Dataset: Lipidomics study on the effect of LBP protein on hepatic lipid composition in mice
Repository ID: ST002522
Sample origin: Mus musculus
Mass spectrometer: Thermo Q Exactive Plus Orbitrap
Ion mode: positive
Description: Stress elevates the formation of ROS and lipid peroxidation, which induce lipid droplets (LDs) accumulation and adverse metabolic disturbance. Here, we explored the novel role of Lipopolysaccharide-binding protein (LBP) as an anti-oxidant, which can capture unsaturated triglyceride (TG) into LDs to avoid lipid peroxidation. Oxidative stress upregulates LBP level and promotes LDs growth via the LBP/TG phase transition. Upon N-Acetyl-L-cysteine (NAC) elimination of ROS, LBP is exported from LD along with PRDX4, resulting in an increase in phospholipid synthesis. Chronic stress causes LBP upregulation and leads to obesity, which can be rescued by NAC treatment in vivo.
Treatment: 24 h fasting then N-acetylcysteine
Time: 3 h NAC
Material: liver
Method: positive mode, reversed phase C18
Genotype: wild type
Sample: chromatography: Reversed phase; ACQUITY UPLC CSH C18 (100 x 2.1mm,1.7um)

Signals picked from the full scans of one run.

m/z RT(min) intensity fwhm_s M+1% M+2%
982.7826 15.32 1.8e6 5 - -
957.7692 15.32 1.7e6 12 90 -
621.4875 15.32 1.7e6 8 - -
902.7289 15.32 1.2e6 8 - -
840.6576 15.32 1.1e6 8 - -
229.6845 15.34 1.0e7 7 22 -
229.6919 15.34 6.7e6 7 19 -
229.9352 15.34 6.5e6 7 - -
229.9426 15.34 4.5e6 6 - -
959.7795 15.34 3.7e6 7 - -
939.6834 15.34 3.6e6 7 73 -
845.6640 15.34 2.1e6 6 54 -
911.7895 15.34 2.0e6 8 - -
980.7678 15.34 1.5e6 7 91 -
210.1330 15.34 1.4e6 22 - -
210.1790 15.34 9.2e5 9 - -
973.7252 15.36 9.7e6 4 72 22
1052.8632 15.36 7.6e6 4 97 27
1038.8472 15.36 6.4e6 4 89 -
1022.8146 15.36 6.2e6 4 51 -
242.1883 15.36 5.6e6 4 - -
242.4392 15.36 3.8e6 4 - -
1024.8291 15.36 3.6e6 5 59 -
623.5031 15.36 2.9e6 10 38 -
242.1962 15.36 2.9e6 3 - -
864.7620 15.36 2.8e6 28 - -
242.4470 15.36 1.9e6 7 - -
1079.8836 15.36 1.8e6 8 - -
989.6977 15.36 1.6e6 4 - -
860.7289 15.38 5.1e6 9 - -
1018.7859 15.38 4.6e6 4 - -
301.2272 15.38 3.3e6 8 - -
1044.7983 15.38 2.9e6 4 81 -
630.6178 15.38 1.9e6 6 - -
974.8712 15.38 9.7e5 11 - -
926.8146 15.40 1.2e7 11 59 19
912.8032 15.40 7.7e6 9 63 -
847.6773 15.40 4.9e6 7 57 -
210.6771 15.40 3.8e6 12 - -
210.6832 15.40 2.3e6 15 - -
1416.9855 15.40 2.1e6 8 57 -
210.9281 15.40 2.0e6 15 - -
884.7686 15.40 2.0e6 11 - -
545.4555 15.40 1.9e6 11 - -
1426.9817 15.40 1.9e6 6 - -
944.8187 15.40 1.6e6 17 - -
210.9340 15.40 1.5e6 11 - -
890.7786 15.41 1.4e7 11 67 -
1443.0034 15.41 1.0e7 8 76 37
916.7933 15.41 7.7e6 12 76 -
1026.8466 15.41 3.2e6 5 - -
865.7659 15.41 2.2e6 14 - -
883.7514 15.41 2.1e6 13 - -
217.1808 15.43 1.0e7 5 19 -
873.6923 15.43 9.2e6 6 58 23
217.1875 15.43 7.5e6 5 - -
217.4316 15.43 6.3e6 5 - -
571.4709 15.43 5.6e6 5 - -
962.8165 15.43 5.4e6 7 - -
217.4383 15.43 4.7e6 5 - -
851.7112 15.43 4.7e6 5 - -
977.8336 15.43 4.5e6 6 - -
223.1808 15.43 4.1e6 6 - -
223.1877 15.43 3.2e6 4 - -
898.6979 15.43 3.2e6 5 - -
223.4318 15.43 2.9e6 6 - -
910.7857 15.43 2.7e6 11 - -
827.6905 15.43 2.0e6 11 - -
778.6901 15.45 1.0e7 5 68 15
575.5021 15.45 4.5e6 7 40 -
547.4715 15.45 3.1e6 7 - -
223.4383 15.45 2.1e6 6 - -
269.2257 15.47 1.3e7 9 22 -
1451.9903 15.47 1.3e7 7 92 43
803.6906 15.47 7.8e6 4 - -
602.5224 15.47 6.5e6 9 27 -
523.4500 15.47 3.7e6 5 - -
966.7538 15.47 3.5e6 4 - -
806.7139 15.47 2.7e6 4 - -
1719.4385 15.47 1.7e6 5 - -
899.7077 15.48 1.4e7 5 67 -
1020.8004 15.48 9.0e6 4 81 -
1495.0335 15.48 8.2e6 16 - -
925.7951 15.48 6.0e6 23 - -
936.8002 15.48 5.3e6 9 54 -
301.2234 15.48 5.0e6 5 - -
942.8040 15.48 2.1e6 15 - -
557.4554 15.48 1.4e6 7 - -
664.4561 15.48 1.3e6 33 - -
223.9356 15.50 1.3e7 9 - -
223.6917 15.50 1.2e7 5 18 -
597.4875 15.50 1.1e7 5 34 -
877.7277 15.50 8.1e6 4 63 -
223.9425 15.50 7.5e6 4 - -
915.6815 15.50 3.3e6 9 - -
1498.0477 15.50 1.8e6 15 - -
880.7371 15.52 1.3e7 23 - -
945.6801 15.52 5.5e6 4 - -
647.5031 15.52 5.0e6 6 47 -
986.8055 15.52 4.8e6 4 31 -
